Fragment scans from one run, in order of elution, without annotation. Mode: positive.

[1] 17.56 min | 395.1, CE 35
233.1 : 100%
377.1 : 40%
185.1 : 11%
215.1 : 8%

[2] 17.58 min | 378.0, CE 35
310.0 : 100%

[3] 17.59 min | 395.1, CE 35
233.0 : 100%
377.1 : 48%
185.1 : 12%
215.1 : 8%

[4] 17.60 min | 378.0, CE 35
310.0 : 100%

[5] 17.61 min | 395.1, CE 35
233.0 : 100%
377.0 : 50%
185.1 : 13%
215.1 : 8%

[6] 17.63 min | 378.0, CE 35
310.0 : 100%

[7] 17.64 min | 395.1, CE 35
233.0 : 100%
377.1 : 52%
185.1 : 12%
215.1 : 9%

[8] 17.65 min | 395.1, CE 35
233.0 : 100%
377.1 : 53%
185.0 : 13%
215.0 : 8%

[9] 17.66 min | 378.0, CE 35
309.9 : 100%

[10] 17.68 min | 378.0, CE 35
309.9 : 100%

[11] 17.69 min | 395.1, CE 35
233.1 : 100%
377.1 : 56%
185.1 : 13%
215.0 : 8%

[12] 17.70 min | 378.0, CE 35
310.0 : 100%

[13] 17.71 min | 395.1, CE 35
233.1 : 100%
377.1 : 54%
185.0 : 12%
215.1 : 8%

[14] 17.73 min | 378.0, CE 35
310.0 : 100%

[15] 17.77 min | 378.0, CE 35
310.0 : 100%

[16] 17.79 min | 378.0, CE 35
310.0 : 100%

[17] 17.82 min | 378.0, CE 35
309.9 : 100%

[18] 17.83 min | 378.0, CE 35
310.0 : 100%

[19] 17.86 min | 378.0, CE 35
310.0 : 100%

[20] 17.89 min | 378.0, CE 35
310.0 : 100%

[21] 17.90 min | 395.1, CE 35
233.0 : 100%
377.1 : 53%
185.1 : 12%
215.1 : 8%

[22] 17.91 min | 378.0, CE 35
310.0 : 100%

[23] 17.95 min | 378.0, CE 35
310.0 : 100%

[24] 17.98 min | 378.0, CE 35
310.0 : 100%

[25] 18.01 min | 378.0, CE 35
310.0 : 100%

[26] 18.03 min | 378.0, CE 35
310.0 : 100%

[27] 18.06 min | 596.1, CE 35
443.0 : 100%
444.0 : 83%
291.1 : 61%
425.1 : 58%
426.1 : 58%
287.1 : 44%
317.0 : 41%
292.1 : 32%
427.1 : 27%
305.0 : 27%
428.1 : 27%
288.1 : 27%
318.1 : 22%
275.1 : 22%
299.2 : 17%
263.1 : 15%
306.1 : 12%
300.1 : 12%
276.1 : 11%
410.2 : 8%
409.2 : 8%
264.2 : 7%
578.1 : 7%
452.1 : 7%
451.1 : 6%
456.1 : 5%
303.2 : 4%
455.0 : 4%
245.0 : 3%
438.1 : 3%
439.2 : 3%
179.1 : 3%
577.1 : 3%

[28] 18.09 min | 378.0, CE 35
310.0 : 100%

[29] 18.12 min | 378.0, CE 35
310.0 : 100%

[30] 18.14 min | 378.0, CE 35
309.9 : 100%

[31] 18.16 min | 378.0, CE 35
310.0 : 100%

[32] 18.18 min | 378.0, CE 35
310.0 : 100%

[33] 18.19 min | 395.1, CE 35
233.1 : 100%
377.0 : 30%
185.0 : 7%
215.1 : 5%

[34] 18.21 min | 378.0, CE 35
310.0 : 100%

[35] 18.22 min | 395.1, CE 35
233.0 : 100%
377.1 : 30%
185.0 : 8%
215.1 : 4%

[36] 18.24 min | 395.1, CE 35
233.0 : 100%
377.1 : 32%
185.1 : 8%
215.0 : 5%

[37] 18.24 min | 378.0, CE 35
310.0 : 100%

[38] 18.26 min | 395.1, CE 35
233.0 : 100%
377.0 : 30%
185.1 : 8%
215.1 : 5%

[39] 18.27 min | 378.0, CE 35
310.0 : 100%

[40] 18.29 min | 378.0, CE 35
310.0 : 100%

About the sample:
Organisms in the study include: Glycyrrhiza glabra, Glycyrrhiza pallidiflora, Glycyrrhiza uralensis
Mass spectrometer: LTQ-FT (Thermo Fisher Scientific)
Run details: organism: Glycyrrhiza uralensis; tissue: leaf; isolate: KDRI2022_SE34_GU0001
Data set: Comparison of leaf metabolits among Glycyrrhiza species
